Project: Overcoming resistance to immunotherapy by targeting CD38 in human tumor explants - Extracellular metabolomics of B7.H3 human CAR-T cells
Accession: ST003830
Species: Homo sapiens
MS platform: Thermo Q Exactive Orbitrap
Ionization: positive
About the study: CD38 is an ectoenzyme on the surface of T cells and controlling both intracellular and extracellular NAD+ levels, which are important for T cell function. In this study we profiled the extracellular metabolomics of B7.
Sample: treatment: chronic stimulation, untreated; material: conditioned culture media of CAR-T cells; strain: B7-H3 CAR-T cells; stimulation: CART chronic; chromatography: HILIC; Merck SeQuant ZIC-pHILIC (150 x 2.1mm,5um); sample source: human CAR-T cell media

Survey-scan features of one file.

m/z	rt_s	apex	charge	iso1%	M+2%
257.150	477	5.2e5	-	-	-
264.108	477	3.4e5	-	-	-
274.128	477	3.0e5	-	-	-
550.195	478	1.4e6	1	29	-
217.082	478	1.1e6	-	-	-
277.089	478	9.5e5	-	-	-
391.182	478	9.4e5	-	-	-
250.051	478	9.0e5	-	-	-
403.230	478	7.0e5	-	-	-
379.121	478	6.3e5	-	-	-
186.076	478	4.5e5	-	-	-
412.088	478	4.4e5	-	-	-
178.123	478	4.1e5	-	-	-
312.111	478	4.0e5	-	-	-
549.199	478	3.6e5	-	-	-
496.079	478	3.4e5	-	-	-
165.051	478	3.2e5	-	-	-
270.145	478	3.1e5	-	-	-
190.119	478	2.9e5	-	-	-
306.945	478	2.8e5	-	-	-
469.080	480	8.8e5	-	-	-
155.043	480	8.7e5	-	-	-
202.217	480	6.1e5	-	-	-
157.097	480	6.1e5	-	-	-
281.030	480	4.9e5	-	-	-
109.101	480	4.8e5	-	-	-
261.145	480	3.4e5	-	-	-
218.114	480	3.0e5	-	-	-
511.050	480	2.9e5	-	-	-
135.085	480	2.8e5	-	-	-
579.152	481	3.0e6	1	25	-
204.087	481	2.9e6	1	9	-
406.080	481	2.0e6	-	-	-
85.028	481	1.5e6	-	-	-
133.105	481	1.2e6	-	-	-
194.118	481	9.4e5	-	-	-
490.121	481	8.7e5	1	30	-
595.126	481	6.4e5	-	-	-
574.196	481	5.3e5	-	-	-
166.071	481	5.0e5	-	-	-
